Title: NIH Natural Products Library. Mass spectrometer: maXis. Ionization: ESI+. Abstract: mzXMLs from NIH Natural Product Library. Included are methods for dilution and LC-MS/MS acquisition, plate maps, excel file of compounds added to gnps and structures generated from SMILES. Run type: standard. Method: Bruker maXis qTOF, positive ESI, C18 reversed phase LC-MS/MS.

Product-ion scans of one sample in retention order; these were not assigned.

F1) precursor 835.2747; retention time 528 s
peak,Mass,I(rel)
1,158.9640,11
2,171.0935,9
3,172.1102,23
4,173.0784,100
5,174.0848,14
6,174.1234,8
7,175.1220,11
8,226.9544,10
9,241.7307,8
10,243.9389,7
11,467.3152,7
12,686.4304,13
13,832.4494,8
14,833.5976,10

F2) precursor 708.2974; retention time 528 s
peak,Mass,I(rel)
1,158.9662,58
2,283.9901,38
3,439.1979,80
4,440.2020,50
5,495.2599,100
6,496.2718,37
7,497.2560,42
8,551.3219,41
9,551.9524,46
10,552.3297,44
11,607.3918,57
12,608.4035,46
13,661.4666,41
14,663.4445,45

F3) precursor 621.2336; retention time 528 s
peak,Mass,I(rel)
1,134.8191,66
2,140.0664,55
3,158.9637,100
4,183.0143,54
5,310.3082,52
6,369.7877,62
7,538.3521,62
8,573.3144,54
9,579.0328,52
10,596.3876,55
11,598.3625,56
12,605.3937,56
13,618.4037,54
14,619.4202,76

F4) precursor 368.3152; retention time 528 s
peak,Mass,I(rel)
1,160.8715,33
2,196.1106,69
3,221.0757,53
4,224.1521,94
5,259.8123,73
6,268.9802,100
7,301.2044,35
8,324.3248,80
9,354.8696,63

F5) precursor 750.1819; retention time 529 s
peak,Mass,I(rel)
1,147.1133,7
2,333.0690,8
3,387.1947,9
4,685.4422,17
5,687.4174,7
6,693.3443,12
7,694.3497,13
8,695.3527,11
9,696.3471,19
10,709.3803,100
11,710.3826,43
12,711.3813,66
13,712.3067,7
14,712.3854,15

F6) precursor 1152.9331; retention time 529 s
peak,Mass,I(rel)
1,116.0032,14
2,138.1673,16
3,147.0698,16
4,153.1412,15
5,226.9519,28
6,228.9511,15
7,270.9717,27
8,281.0695,16
9,356.0640,26
10,456.8421,16
11,493.3271,15
12,857.2401,15
13,988.6726,15
14,1151.2803,100

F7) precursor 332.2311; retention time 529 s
peak,Mass,I(rel)
1,119.0823,31
2,129.9892,28
3,158.8709,24
4,173.0908,18
5,174.1030,18
6,220.0973,8
7,232.0967,18
8,240.2677,100
9,241.2760,27
10,243.0724,13
11,261.1389,13
12,295.0908,27
13,301.1629,27

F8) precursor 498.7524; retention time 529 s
peak,Mass,I(rel)
1,103.1299,13
2,124.1233,20
3,158.9656,100
4,160.9725,15
5,226.9512,47
6,233.0923,18
7,277.0765,16
8,395.1661,20
9,406.3016,15
10,427.0437,17
11,435.2053,13
12,462.3120,12
13,496.8045,20
14,497.2485,21

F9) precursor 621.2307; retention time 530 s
peak,Mass,I(rel)
1,128.1398,26
2,129.9848,26
3,226.9536,39
4,239.0891,27
5,309.3308,28
6,576.2822,26
7,585.8918,33
8,590.3759,25
9,600.3505,27
10,618.4453,28
11,618.9252,25
12,619.2125,26
13,619.4409,100
14,619.5566,29

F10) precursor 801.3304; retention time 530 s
peak,Mass,I(rel)
1,136.0861,20
2,136.1125,100
3,137.1124,28
4,158.9657,29
5,188.1384,20
6,226.9515,25
7,229.0896,19
8,543.3647,19
9,556.8363,21
10,600.0579,19
11,717.4667,21
12,797.4053,29
13,798.5037,27
14,799.3945,26

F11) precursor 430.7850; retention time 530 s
peak,Mass,I(rel)
1,123.1164,32
2,150.1219,36
3,158.9634,98
4,204.1742,31
5,234.9679,29
6,261.0553,36
7,265.2168,45
8,311.2991,100
9,312.2810,39
10,312.2914,32
11,341.1954,30
12,406.9237,40
13,416.3198,36
14,429.2470,36

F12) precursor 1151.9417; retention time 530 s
peak,Mass,I(rel)
1,207.0337,83
2,270.9750,52
3,281.0507,81
4,285.0072,64
5,355.0694,67
6,356.0630,100
7,358.1615,45
8,359.0154,45
9,401.9430,44
10,429.0862,59
11,469.9285,58
12,470.9319,44
13,472.9251,44
14,711.4448,45

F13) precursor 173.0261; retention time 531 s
peak,Mass,I(rel)
1,115.0512,25
2,130.0597,32
3,144.0772,32
4,145.0781,60
5,146.0795,11
6,155.0584,34
7,156.0747,34
8,157.0910,26
9,158.0942,24
10,158.1217,36
11,159.0878,100
12,160.1050,34

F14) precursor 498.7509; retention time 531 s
peak,Mass,I(rel)
1,119.9875,49
2,158.9596,99
3,177.0911,49
4,197.9740,42
5,226.9498,100
6,233.0869,49
7,283.9029,40
8,296.3023,56
9,309.2923,49
10,311.1502,52
11,350.4071,46
12,473.1328,40
13,495.8323,49
14,497.2426,45

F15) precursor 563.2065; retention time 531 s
peak,Mass,I(rel)
1,140.1418,52
2,158.9629,79
3,173.0777,44
4,184.8903,39
5,185.0798,46
6,226.9467,38
7,230.2569,44
8,282.2970,45
9,297.1011,38
10,333.1809,37
11,375.1575,40
12,500.5010,64
13,518.3973,45
14,561.3906,100

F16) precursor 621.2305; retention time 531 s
peak,Mass,I(rel)
1,129.9872,100
2,130.9943,65
3,145.9641,56
4,222.9618,61
5,226.9492,52
6,231.0035,65
7,238.2620,52
8,266.2647,55
9,518.3837,56
10,603.8569,62
11,618.4385,59
12,619.0342,53
13,619.4014,91
14,619.4510,64

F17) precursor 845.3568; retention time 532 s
peak,Mass,I(rel)
1,207.1028,23
2,233.0835,30
3,234.0879,29
4,261.0771,28
5,279.0841,100
6,297.0912,48
7,561.3261,24
8,673.4614,23
9,673.4688,35
10,785.5903,56
11,786.5811,71
12,842.6283,33
13,842.6600,29
14,843.6348,32

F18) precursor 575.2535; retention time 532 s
peak,Mass,I(rel)
1,175.9514,78
2,197.9795,67
3,277.0533,62
4,296.2954,61
5,298.3545,67
6,371.1575,78
7,372.1796,83
8,385.1846,58
9,463.3071,100
10,486.6790,61
11,505.3213,59
12,551.8130,75
13,573.3428,67
14,573.4117,93

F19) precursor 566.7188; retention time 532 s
peak,Mass,I(rel)
1,108.0811,18
2,122.1071,17
3,147.1108,16
4,158.1016,16
5,158.9614,40
6,206.8933,15
7,226.9524,100
8,227.2047,18
9,243.9357,16
10,282.2887,16
11,385.9467,20
12,457.4336,16
13,563.3786,39
14,564.3741,46

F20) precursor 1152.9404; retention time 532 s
peak,Mass,I(rel)
1,139.9039,17
2,226.9524,28
3,256.9586,20
4,287.0132,17
5,357.0709,23
6,362.9291,20
7,365.1369,18
8,371.1667,21
9,405.3473,19
10,449.1369,17
11,581.9097,17
12,1006.6324,18
13,1150.3595,18
14,1151.2837,100

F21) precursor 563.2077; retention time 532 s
peak,Mass,I(rel)
1,158.9645,40
2,169.1232,27
3,175.0326,25
4,226.9519,29
5,227.9523,34
6,281.3031,28
7,286.1507,24
8,310.3141,28
9,371.1705,25
10,437.2046,24
11,493.5348,32
12,494.4062,24
13,557.8276,33
14,561.3943,100

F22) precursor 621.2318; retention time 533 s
peak,Mass,I(rel)
1,136.9162,52
2,139.0319,49
3,158.9612,100
4,197.9753,57
5,199.0816,57
6,309.2572,50
7,310.3407,59
8,330.1797,57
9,374.8992,70
10,433.3430,59
11,500.3629,58
12,539.3036,48
13,590.6176,54
14,619.4891,52

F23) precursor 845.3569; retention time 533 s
peak,Mass,I(rel)
1,189.0917,35
2,205.0883,28
3,215.0723,39
4,233.0815,36
5,251.0876,36
6,261.0745,32
7,279.0871,100
8,280.0877,40
9,297.0962,51
10,561.3342,36
11,673.4671,51
12,733.4844,26
13,785.5933,55
14,843.6460,36

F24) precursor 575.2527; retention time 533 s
peak,Mass,I(rel)
1,129.9940,47
2,151.1479,47
3,228.8489,48
4,270.1666,38
5,273.1385,47
6,335.0184,37
7,373.1466,50
8,383.0865,46
9,438.2502,43
10,463.2963,76
11,505.3352,44
12,541.8400,52
13,554.3646,40
14,573.4304,100

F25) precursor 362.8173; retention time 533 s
peak,Mass,I(rel)
1,144.8434,11
2,158.9672,77
3,226.9520,100
4,245.2620,44
5,261.0137,44
6,271.1063,21
7,284.2822,51
8,295.8882,6
9,305.1274,44
10,305.1518,39
11,315.2079,37
12,346.3027,31
13,347.1662,43
14,361.2141,58

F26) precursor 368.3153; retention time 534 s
peak,Mass,I(rel)
1,137.9877,64
2,156.1285,79
3,184.9013,91
4,206.0928,59
5,240.1862,100
6,282.2857,66
7,299.9694,23
8,310.2769,66
9,322.1395,25
10,324.3270,77
11,325.2261,43
12,366.3705,83

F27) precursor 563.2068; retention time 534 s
peak,Mass,I(rel)
1,147.0024,21
2,184.8851,22
3,226.9494,42
4,267.2727,20
5,273.1690,37
6,393.3131,22
7,517.6186,24
8,521.5201,18
9,530.3795,23
10,533.3813,27
11,560.3918,33
12,560.4387,33
13,560.5188,21
14,561.3982,100

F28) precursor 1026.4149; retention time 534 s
peak,Mass,I(rel)
1,111.9704,69
2,181.1051,78
3,225.0979,74
4,242.9237,72
5,283.2730,86
6,345.3034,74
7,362.2564,72
8,371.4470,74
9,372.1844,100
10,487.3076,74
11,556.0763,71
12,683.4475,75
13,945.6404,83
14,967.6827,71

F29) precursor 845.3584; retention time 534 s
peak,Mass,I(rel)
1,189.0885,24
2,205.0844,24
3,207.1015,37
4,233.0794,48
5,261.0763,26
6,279.0854,100
7,280.0855,38
8,297.0994,33
9,561.3408,21
10,600.3907,16
11,621.3558,17
12,673.4601,35
13,733.4763,18
14,785.5852,21

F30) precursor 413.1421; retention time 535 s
peak,Mass,I(rel)
1,137.0070,44
2,175.9566,100
3,236.1224,47
4,255.2926,39
5,264.2581,40
6,282.2853,48
7,290.2490,36
8,324.3253,36
9,334.0641,36
10,343.1465,59
11,343.1981,46
12,381.3077,60
13,398.1904,36
14,410.1940,36

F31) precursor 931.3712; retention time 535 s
peak,Mass,I(rel)
1,158.9686,54
2,161.9308,61
3,216.9315,70
4,231.0960,64
5,237.9763,48
6,265.9659,100
7,305.1038,72
8,317.1610,47
9,323.1073,63
10,332.1571,47
11,337.2145,46
12,759.4933,74
13,928.6632,49
14,929.2170,96

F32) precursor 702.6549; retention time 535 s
peak,Mass,I(rel)
1,158.9652,64
2,159.9664,20
3,167.1669,20
4,226.9512,100
5,255.0606,20
6,289.1142,20
7,359.1979,22
8,366.2253,20
9,597.8122,19
10,650.4205,22
11,669.9632,30
12,670.4492,21
13,699.9841,22
14,700.9512,20

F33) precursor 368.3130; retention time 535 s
peak,Mass,I(rel)
1,95.0345,92
2,95.0833,81
3,112.0861,92
4,142.1563,67
5,148.9341,90
6,184.8902,79
7,215.0858,83
8,308.1836,100
9,311.1746,94
10,324.3307,92
11,342.1186,96
12,355.9387,90
13,365.3536,79
14,366.3281,81

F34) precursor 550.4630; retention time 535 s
peak,Mass,I(rel)
1,128.9521,53
2,158.9661,61
3,169.1879,56
4,171.0543,47
5,176.1678,58
6,199.0984,51
7,209.0475,100
8,232.9221,60
9,299.3441,70
10,409.2916,50
11,435.6619,49
12,466.2314,49
13,547.2964,51
14,548.3865,59

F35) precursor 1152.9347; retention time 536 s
peak,Mass,I(rel)
1,211.9214,16
2,226.9515,17
3,270.9769,15
4,351.8608,15
5,355.0676,15
6,362.0284,15
7,401.9517,15
8,446.1126,17
9,465.2231,17
10,476.2030,16
11,685.4136,16
12,832.9847,15
13,838.8425,15
14,1151.2915,100

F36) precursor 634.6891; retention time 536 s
peak,Mass,I(rel)
1,158.9622,49
2,226.9530,100
3,226.9874,22
4,228.8271,21
5,242.9505,22
6,283.2583,22
7,353.3482,22
8,387.0885,28
9,430.2073,21
10,453.0884,22
11,524.3129,22
12,545.2348,22
13,561.8717,21
14,631.4143,31

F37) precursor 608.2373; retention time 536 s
peak,Mass,I(rel)
1,112.1238,27
2,227.1953,26
3,283.2386,27
4,283.2689,27
5,285.0118,30
6,316.0500,27
7,317.0508,55
8,319.0347,40
9,335.0617,100
10,453.7665,28
11,509.8490,26
12,565.2684,46
13,566.2655,35
14,605.4173,63

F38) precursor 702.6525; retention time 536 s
peak,Mass,I(rel)
1,150.9738,35
2,158.9654,69
3,176.0725,30
4,178.9415,36
5,208.9333,33
6,226.9520,100
7,265.9603,62
8,285.1276,31
9,301.6771,36
10,327.2274,30
11,328.9654,30
12,365.1171,30
13,418.2581,30
14,669.9763,65

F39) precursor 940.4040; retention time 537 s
peak,Mass,I(rel)
1,122.0980,34
2,135.0037,36
3,150.9346,35
4,197.9679,35
5,226.9514,100
6,241.1178,38
7,242.9306,34
8,243.9352,33
9,273.1476,37
10,282.1010,33
11,302.1647,34
12,374.1587,65
13,656.3958,38
14,881.6596,41

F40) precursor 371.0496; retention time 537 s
peak,Mass,I(rel)
1,189.1494,29
2,236.0425,35
3,255.2350,19
4,266.9954,17
5,282.2848,25
6,283.2587,27
7,284.1102,30
8,315.1080,27
9,324.3128,48
10,328.3444,20
11,357.1369,22
12,368.4226,58
13,369.2971,18
14,369.4210,100

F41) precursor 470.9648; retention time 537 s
peak,Mass,I(rel)
1,114.0415,14
2,116.0529,100
3,117.9727,16
4,128.1465,36
5,139.9203,19
6,151.0278,13
7,172.1154,98
8,173.1224,14
9,174.1133,16
10,195.9989,19
11,204.0801,27
12,210.0743,13
13,469.3195,18
14,469.3808,13

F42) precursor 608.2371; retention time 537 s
peak,Mass,I(rel)
1,135.0016,44
2,197.9692,42
3,226.9496,40
4,270.9867,41
5,283.2970,38
6,301.0296,38
7,317.0558,59
8,332.9046,38
9,333.0637,42
10,335.0597,100
11,564.2776,66
12,565.2592,65
13,605.4233,54
14,606.4302,51

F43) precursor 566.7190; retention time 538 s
peak,Mass,I(rel)
1,158.9661,80
2,226.9543,65
3,227.9491,35
4,233.9833,30
5,268.2851,26
6,270.9747,33
7,340.3537,31
8,436.9588,33
9,469.3778,29
10,532.3788,33
11,563.3696,100
12,564.3705,84
13,564.4985,30
14,564.5986,26

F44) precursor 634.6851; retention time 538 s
peak,Mass,I(rel)
1,132.0898,18
2,158.9631,54
3,226.9516,100
4,238.0437,21
5,318.8609,18
6,353.3150,25
7,381.2609,19
8,420.6718,17
9,451.1254,20
10,533.4952,17
11,569.3273,20
12,599.3945,18
13,631.1000,23
14,631.4480,21

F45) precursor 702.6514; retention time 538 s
peak,Mass,I(rel)
1,118.1176,29
2,122.0903,27
3,154.1747,27
4,158.9622,74
5,226.0390,31
6,226.9536,100
7,281.2528,28
8,294.9367,33
9,362.9287,28
10,367.3762,25
11,492.1382,29
12,669.4752,32
13,669.9622,26
14,700.4470,62

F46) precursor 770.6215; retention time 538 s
peak,Mass,I(rel)
1,107.0840,12
2,108.0811,16
3,158.9649,17
4,164.9842,18
5,226.9495,100
6,230.9760,13
7,283.2557,14
8,352.9522,13
9,362.9270,35
10,379.9136,12
11,470.3528,13
12,475.1823,14
13,766.4897,14
14,768.5093,13

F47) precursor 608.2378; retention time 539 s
peak,Mass,I(rel)
1,135.0053,39
2,167.0615,33
3,211.7567,35
4,255.2291,48
5,270.9716,32
6,283.0148,32
7,316.0620,39
8,317.0551,100
9,334.0642,48
10,335.0661,42
11,500.8483,33
12,593.2227,35
13,605.3641,34
14,605.4222,42

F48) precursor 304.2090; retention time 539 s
peak,Mass,I(rel)
1,128.0610,24
2,130.9920,19
3,212.2366,100
4,213.2538,22
5,214.2431,25
6,237.1420,25
7,244.9533,18
8,245.3023,15
9,258.1020,24
10,259.1390,14
11,276.1562,22

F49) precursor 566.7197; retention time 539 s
peak,Mass,I(rel)
1,129.9826,29
2,158.9628,64
3,174.0819,24
4,222.0741,26
5,226.9523,100
6,341.2174,25
7,418.2671,27
8,436.7844,28
9,447.2830,24
10,488.2433,25
11,532.3608,30
12,541.7931,28
13,563.3719,66
14,563.4260,26

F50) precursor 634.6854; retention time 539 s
peak,Mass,I(rel)
1,107.1479,32
2,130.9760,32
3,158.9622,57
4,173.0907,33
5,226.9517,100
6,265.9725,36
7,283.2547,57
8,292.9067,32
9,362.1992,35
10,474.3283,57
11,498.3926,32
12,598.4111,40
13,609.3518,44
14,632.4500,42

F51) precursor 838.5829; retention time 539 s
peak,Mass,I(rel)
1,158.9604,54
2,178.1547,15
3,226.9490,100
4,247.9841,16
5,251.1752,15
6,265.9636,17
7,294.9355,20
8,362.9218,37
9,371.1820,15
10,430.9127,23
11,432.2292,17
12,526.8280,15
13,728.5658,18
14,803.3394,15

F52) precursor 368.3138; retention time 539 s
peak,Mass,I(rel)
1,111.0393,57
2,173.9901,46
3,188.9747,36
4,201.0466,61
5,240.2754,50
6,252.8753,46
7,324.3212,100
8,325.3514,31
9,327.1704,39
10,341.2211,47

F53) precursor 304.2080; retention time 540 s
peak,Mass,I(rel)
1,140.8546,24
2,150.0683,16
3,173.1066,19
4,212.2415,100
5,212.2641,20
6,213.2392,27
7,219.1035,26
8,224.0033,21
9,263.1725,18
10,275.1553,26
11,277.8326,12
12,289.1721,10
13,304.2103,19

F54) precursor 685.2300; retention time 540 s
peak,Mass,I(rel)
1,107.9716,91
2,162.9431,72
3,167.0565,100
4,171.1352,72
5,218.9327,83
6,221.0833,75
7,254.2764,78
8,258.9631,75
9,342.0381,77
10,343.0122,70
11,361.0285,81
12,641.3370,77
13,646.1241,84
14,683.3500,78

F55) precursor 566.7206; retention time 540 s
peak,Mass,I(rel)
1,107.9696,21
2,115.0620,24
3,158.9642,64
4,195.0892,21
5,226.9509,63
6,227.9543,28
7,343.1432,26
8,366.9078,27
9,461.1961,26
10,563.3832,100
11,563.4894,24
12,564.3759,24
13,564.5988,23
14,564.8542,21

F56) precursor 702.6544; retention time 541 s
peak,Mass,I(rel)
1,127.1461,21
2,127.8945,22
3,130.9898,18
4,158.9638,46
5,192.9269,20
6,226.9512,100
7,265.9598,16
8,362.9120,18
9,372.1608,18
10,388.1515,19
11,559.3852,20
12,641.6143,16
13,670.4758,31
14,699.9407,20

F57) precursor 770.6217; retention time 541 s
peak,Mass,I(rel)
1,108.0806,16
2,127.9373,13
3,148.1411,15
4,158.9640,81
5,210.9815,14
6,226.9488,100
7,227.9576,13
8,243.9391,27
9,294.9412,13
10,362.9279,16
11,430.9116,23
12,471.3599,13
13,633.5034,13
14,685.4365,13

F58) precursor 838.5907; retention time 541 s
peak,Mass,I(rel)
1,158.9649,13
2,160.9776,12
3,226.9489,100
4,227.9569,13
5,362.9233,28
6,371.1555,10
7,430.9156,23
8,498.8375,12
9,507.8034,12
10,557.7483,11
11,567.8998,11
12,602.5865,12
13,616.3586,10
14,802.4885,11

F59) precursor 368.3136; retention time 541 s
peak,Mass,I(rel)
1,100.0787,98
2,119.8851,48
3,213.2220,54
4,222.1989,66
5,236.9093,82
6,239.2340,100
7,252.0186,36
8,282.2857,40
9,286.1746,74
10,297.2798,20
11,307.2867,80
12,324.3260,88
13,351.1827,98
14,353.9781,78

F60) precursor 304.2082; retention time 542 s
peak,Mass,I(rel)
1,103.0208,11
2,136.1024,12
3,153.1609,22
4,165.0713,18
5,167.9090,13
6,167.9889,15
7,212.2363,100
8,213.2371,49
9,214.2345,9
10,276.1464,14
11,290.1746,17
12,302.1827,16

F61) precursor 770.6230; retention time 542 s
peak,Mass,I(rel)
1,109.1037,10
2,158.9659,45
3,164.9179,11
4,226.9519,100
5,265.9531,11
6,292.9477,13
7,360.1493,11
8,394.1935,12
9,701.3732,13
10,713.5752,11
11,733.2903,17
12,744.6302,17
13,767.4276,12
14,768.5125,15

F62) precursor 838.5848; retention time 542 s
peak,Mass,I(rel)
1,158.9455,10
2,158.9648,24
3,200.9507,11
4,226.9517,100
5,265.9554,13
6,294.9385,17
7,362.9231,43
8,409.9243,10
9,422.9736,10
10,430.9091,12
11,432.9206,9
12,463.3183,9
13,484.8017,10
14,488.2610,10

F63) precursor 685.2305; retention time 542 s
peak,Mass,I(rel)
1,105.0528,60
2,116.0482,56
3,121.0121,63
4,158.9607,72
5,184.8876,60
6,226.9458,100
7,297.2806,91
8,311.2240,59
9,311.3047,60
10,386.3692,62
11,586.3690,62
12,647.4752,62
13,683.4574,60
14,683.5022,62

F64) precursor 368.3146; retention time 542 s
peak,Mass,I(rel)
1,97.0634,69
2,111.0875,66
3,128.1061,57
4,187.1324,53
5,198.1281,56
6,203.0524,39
7,238.2283,70
8,238.2559,46
9,249.1452,44
10,264.2130,51
11,282.2821,50
12,323.1403,50
13,324.1858,57
14,324.3199,100

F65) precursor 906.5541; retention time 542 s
peak,Mass,I(rel)
1,158.9637,26
2,174.9338,14
3,219.1328,14
4,226.9525,100
5,227.9649,14
6,294.9337,15
7,311.2903,16
8,312.9714,14
9,340.1192,14
10,362.9276,54
11,398.9138,14
12,430.9173,38
13,832.0162,14
14,904.6772,21

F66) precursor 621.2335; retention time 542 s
peak,Mass,I(rel)
1,221.9291,34
2,238.1085,33
3,273.0693,47
4,299.0237,46
5,315.0535,45
6,316.0625,40
7,317.0511,41
8,333.0628,76
9,334.0735,56
10,335.0649,49
11,340.3505,48
12,421.1418,35
13,521.2247,100
14,523.2175,35

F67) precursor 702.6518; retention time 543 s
peak,Mass,I(rel)
1,158.9655,41
2,226.9509,100
3,239.2614,11
4,297.9833,8
5,301.2043,8
6,345.2562,8
7,357.1414,8
8,362.9230,13
9,430.9102,10
10,459.3425,9
11,480.0977,8
12,669.4523,10
13,670.8771,9
14,700.7616,9

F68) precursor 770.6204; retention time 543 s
peak,Mass,I(rel)
1,123.1009,11
2,129.9871,10
3,155.0534,11
4,158.9647,37
5,225.1036,10
6,226.8568,9
7,226.9521,100
8,294.9395,10
9,362.9246,37
10,439.1809,11
11,449.9217,10
12,537.8994,10
13,566.8799,10
14,700.8511,10

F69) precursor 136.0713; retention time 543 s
peak,Mass,I(rel)
1,106.0660,70
2,106.0834,26
3,107.0746,100
4,118.0658,54
5,120.0847,69
6,121.0863,69
7,121.0895,59
8,134.0967,34

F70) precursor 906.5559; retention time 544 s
peak,Mass,I(rel)
1,141.8456,16
2,158.9613,48
3,162.0474,9
4,226.9048,11
5,226.9512,100
6,294.9385,17
7,362.9216,46
8,363.9120,9
9,411.1944,11
10,430.9204,18
11,435.3007,11
12,448.8965,9
13,471.0224,9
14,515.8535,9

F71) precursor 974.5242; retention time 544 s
peak,Mass,I(rel)
1,158.9679,17
2,226.9520,100
3,227.9562,10
4,243.9419,12
5,301.9093,9
6,362.9186,22
7,401.9444,12
8,417.9089,11
9,430.9156,24
10,459.8886,9
11,489.8849,12
12,498.9023,12
13,570.8625,11
14,909.6582,13

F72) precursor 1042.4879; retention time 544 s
peak,Mass,I(rel)
1,107.9653,20
2,124.8716,21
3,158.9651,91
4,226.9078,22
5,226.9517,100
6,227.9560,32
7,228.9604,20
8,294.9352,31
9,362.9221,97
10,427.8583,27
11,430.9125,64
12,493.1137,23
13,496.8963,20
14,498.8973,32

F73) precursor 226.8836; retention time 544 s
peak,Mass,I(rel)
1,119.0454,32
2,143.9632,27
3,154.0637,29
4,158.0942,33
5,166.0618,30
6,184.1005,53
7,196.1022,32
8,199.1295,26
9,208.0977,29
10,210.1208,38
11,211.1115,40
12,211.1317,32
13,212.1344,100
14,225.1410,35

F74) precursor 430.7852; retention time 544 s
peak,Mass,I(rel)
1,156.1408,24
2,158.9643,71
3,178.0512,20
4,188.2285,21
5,226.9520,43
6,234.8124,26
7,243.0755,20
8,309.2888,26
9,311.2975,100
10,312.2945,23
11,313.1757,21
12,314.2544,16
13,324.7917,19
14,361.2720,17

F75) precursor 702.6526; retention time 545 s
peak,Mass,I(rel)
1,158.9616,43
2,159.9615,12
3,161.9386,8
4,197.9796,8
5,226.9507,100
6,227.9570,20
7,228.9602,8
8,362.9191,13
9,376.1759,8
10,430.9167,14
11,442.1501,8
12,549.9960,8
13,661.4872,11
14,669.4594,18

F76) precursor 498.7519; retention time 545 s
peak,Mass,I(rel)
1,136.9815,20
2,158.8634,21
3,158.9645,100
4,159.9590,22
5,160.9700,20
6,162.7983,22
7,162.9470,27
8,184.8822,32
9,226.9480,63
10,230.9249,24
11,286.9729,26
12,287.0235,21
13,443.3520,27
14,496.8335,32

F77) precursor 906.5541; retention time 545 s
peak,Mass,I(rel)
1,95.0833,6
2,158.9628,14
3,226.9503,100
4,294.9379,17
5,362.9195,17
6,367.1707,7
7,379.9117,7
8,430.9140,30
9,461.2852,7
10,495.1900,6
11,498.8976,14
12,565.1472,7
13,634.8914,6
14,769.8782,6

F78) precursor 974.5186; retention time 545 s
peak,Mass,I(rel)
1,120.0900,10
2,158.9614,20
3,216.9226,10
4,226.9508,100
5,265.9791,14
6,362.9233,48
7,363.9249,15
8,373.1711,12
9,430.9122,43
10,431.9197,21
11,566.8918,12
12,615.5038,10
13,770.8774,10
14,772.8680,12

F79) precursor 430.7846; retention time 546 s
peak,Mass,I(rel)
1,97.1025,18
2,109.1036,15
3,111.0790,11
4,158.9647,40
5,163.0725,15
6,226.9460,32
7,285.0708,13
8,300.8899,12
9,309.2990,10
10,311.2934,100
11,312.3029,37
12,357.2089,21
13,359.1374,13
14,362.1384,18

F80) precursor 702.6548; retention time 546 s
peak,Mass,I(rel)
1,158.9633,37
2,159.9678,8
3,218.9179,6
4,226.9512,100
5,227.9633,10
6,314.9566,6
7,320.8578,6
8,362.9270,17
9,498.9034,6
10,504.2031,6
11,529.3661,6
12,565.1437,6
13,670.4902,6
14,699.4627,5

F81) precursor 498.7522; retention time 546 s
peak,Mass,I(rel)
1,100.9405,10
2,112.9982,9
3,158.9624,100
4,160.9698,14
5,161.0355,11
6,226.9458,27
7,230.9337,11
8,342.8441,11
9,355.0980,14
10,413.2591,14
11,479.2301,10
12,496.3213,17
13,496.5812,11
14,496.8296,11

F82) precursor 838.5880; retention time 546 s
peak,Mass,I(rel)
1,130.9737,8
2,158.9629,33
3,159.9699,8
4,226.9507,100
5,279.0809,11
6,294.9370,19
7,362.9289,34
8,430.9160,23
9,431.9187,7
10,497.0159,8
11,499.9055,8
12,570.5010,7
13,771.5233,7
14,835.6073,7

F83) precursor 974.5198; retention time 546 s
peak,Mass,I(rel)
1,100.9365,11
2,158.9638,23
3,195.8234,10
4,226.9507,100
5,294.9423,24
6,362.9247,43
7,363.9308,11
8,371.1741,10
9,430.9111,37
10,446.9039,13
11,498.9085,12
12,566.8966,14
13,626.2546,12
14,634.8773,12

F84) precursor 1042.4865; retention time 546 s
peak,Mass,I(rel)
1,135.8470,14
2,158.9623,35
3,216.9259,16
4,226.9508,100
5,240.9640,14
6,294.9418,20
7,323.9813,15
8,362.9253,25
9,363.9397,23
10,430.9164,23
11,498.8949,49
12,566.8823,31
13,634.8779,16
14,877.8798,15

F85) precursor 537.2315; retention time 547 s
peak,Mass,I(rel)
1,128.9521,31
2,129.9875,67
3,158.9586,33
4,195.0666,29
5,197.9760,100
6,200.9928,36
7,213.1171,36
8,226.9524,29
9,252.2963,35
10,313.1719,31
11,367.1589,31
12,385.1610,40
13,517.4869,43
14,535.3385,51

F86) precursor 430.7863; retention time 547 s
peak,Mass,I(rel)
1,102.0916,35
2,158.9613,69
3,159.9740,42
4,205.1137,49
5,216.1994,44
6,226.9501,38
7,311.2910,100
8,312.1550,10
9,312.2966,39
10,429.2015,28
11,429.2428,29

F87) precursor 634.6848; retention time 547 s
peak,Mass,I(rel)
1,142.0401,12
2,154.1057,8
3,158.9625,62
4,159.9665,17
5,176.9692,9
6,226.9505,100
7,227.9596,14
8,229.0083,8
9,271.8143,8
10,362.9242,18
11,366.9456,8
12,430.9167,8
13,606.4321,10
14,631.4356,15

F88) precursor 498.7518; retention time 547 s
peak,Mass,I(rel)
1,95.8612,14
2,158.9646,98
3,159.9589,17
4,169.0223,11
5,181.0781,15
6,184.8930,14
7,191.1037,10
8,226.9506,100
9,227.9523,14
10,245.9198,12
11,269.1662,14
12,333.1809,15
13,365.1065,11
14,495.8234,15

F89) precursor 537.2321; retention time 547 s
peak,Mass,I(rel)
1,158.9652,49
2,185.8902,41
3,197.9697,56
4,198.9946,45
5,226.9468,100
6,265.0191,41
7,265.9595,45
8,327.1776,47
9,370.2278,36
10,386.1852,37
11,406.0087,49
12,407.0641,38
13,500.3050,35
14,535.3149,42

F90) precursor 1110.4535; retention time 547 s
peak,Mass,I(rel)
1,158.9639,39
2,222.9053,21
3,226.9520,100
4,227.9509,30
5,242.9252,23
6,265.9595,19
7,354.8995,21
8,362.9268,84
9,386.1501,23
10,430.9137,52
11,498.8870,47
12,566.8875,55
13,601.1797,21
14,634.8730,21

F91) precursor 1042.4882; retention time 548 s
peak,Mass,I(rel)
1,116.8988,11
2,158.9639,41
3,226.9507,100
4,294.9367,12
5,296.1413,12
6,351.8167,13
7,362.9241,52
8,364.9201,12
9,383.2251,11
10,430.9117,34
11,504.9053,11
12,566.8923,11
13,634.8558,11
14,702.8584,14
